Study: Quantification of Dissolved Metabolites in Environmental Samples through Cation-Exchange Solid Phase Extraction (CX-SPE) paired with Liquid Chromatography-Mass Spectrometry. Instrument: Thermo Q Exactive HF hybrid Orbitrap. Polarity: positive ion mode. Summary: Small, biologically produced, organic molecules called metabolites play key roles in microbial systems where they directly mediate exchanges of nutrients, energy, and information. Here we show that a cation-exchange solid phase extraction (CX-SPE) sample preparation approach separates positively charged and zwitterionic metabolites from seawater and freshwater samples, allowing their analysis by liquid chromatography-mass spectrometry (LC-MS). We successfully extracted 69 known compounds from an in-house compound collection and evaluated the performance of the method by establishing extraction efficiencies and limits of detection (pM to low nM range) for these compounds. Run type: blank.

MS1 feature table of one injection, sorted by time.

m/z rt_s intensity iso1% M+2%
202.108 136 4.0e4 - -
197.092 136 3.8e4 - -
109.065 136 3.7e4 - -
113.060 136 3.7e4 - -
175.087 136 3.5e4 - -
187.050 136 3.1e4 - -
163.098 137 8.5e4 - -
192.096 137 8.3e4 - -
142.098 137 7.7e4 - -
394.190 137 7.3e4 - -
230.248 137 6.2e4 - -
155.082 137 5.9e4 - -
190.108 137 5.9e4 - -
247.167 137 5.6e4 - -
359.243 137 5.1e4 - -
211.108 137 4.9e4 - -
119.061 137 4.9e4 - -
154.098 137 4.7e4 - -
233.186 138 9.5e4 - -
190.050 138 9.0e4 - -
315.192 138 5.7e4 - -
298.186 138 5.5e4 - -
315.301 138 4.4e4 - -
135.081 138 3.4e4 - -
124.112 139 9.5e4 - -
438.180 139 5.1e4 - -
220.109 139 4.9e4 - -
226.211 139 3.1e4 - -
102.067 139 2.9e4 - -
346.010 139 2.5e4 - -
215.103 139 2.4e4 - -
198.124 140 7.4e4 - -
96.058 140 2.7e4 - -
439.211 140 2.6e4 - -
422.185 141 1.1e5 - -
578.276 141 7.5e4 - -
229.118 141 6.4e4 - -
506.207 141 4.8e4 - -
613.246 141 4.0e4 - -
382.201 141 3.8e4 - -
445.667 141 3.6e4 - -
251.055 141 3.4e4 - -
139.988 141 3.3e4 - -
216.096 141 3.0e4 - -
410.184 141 3.0e4 - -
141.114 141 2.7e4 - -
131.082 141 2.4e4 - -
336.148 142 9.8e4 - -
461.140 142 6.0e4 - -
245.114 142 3.7e4 - -
131.118 142 2.3e4 - -
93.035 142 2.2e4 - -
339.622 143 9.9e4 - -
310.046 143 8.8e4 - -
505.222 143 5.9e4 - -
550.710 143 5.2e4 - -
280.122 143 4.8e4 - -
91.095 143 3.9e4 - -
120.056 143 3.2e4 - -
475.144 143 3.1e4 - -
226.123 143 2.5e4 - -
580.689 143 2.1e4 - -
166.975 143 6.5e4 - -
246.134 143 2.9e4 - -
85.040 143 2.2e4 - -
251.223 143 2.1e4 - -
393.291 143 1.9e4 - -
105.045 145 1.0e5 - -
283.166 145 1.9e4 - -
467.148 146 4.4e4 - -
340.123 146 3.6e4 - -
209.154 146 3.5e4 - -
150.113 146 2.9e4 - -
202.108 146 2.3e4 - -
103.095 147 1.8e4 - -
120.066 148 3.2e4 - -
216.067 148 2.1e4 - -
536.166 148 1.9e4 - -
258.170 149 6.7e4 - -
399.347 149 2.8e4 - -
512.504 149 2.5e4 - -
474.145 150 5.3e4 - -
75.094 150 1.6e4 - -
73.066 151 2.8e4 - -
277.155 151 1.8e4 - -
135.067 151 1.7e4 - -
167.107 151 1.7e4 - -
138.969 151 1.6e4 - -
398.126 152 3.1e4 - -
452.322 152 2.1e4 - -
114.067 152 2.1e4 - -
406.057 152 2.1e4 - -
207.124 152 2.1e4 - -
209.013 152 1.9e4 - -
420.121 153 1.1e5 - -
503.125 153 7.0e4 - -
256.059 153 6.0e4 - -
355.103 153 2.4e4 - -
152.107 153 2.3e4 - -
297.160 153 2.2e4 - -
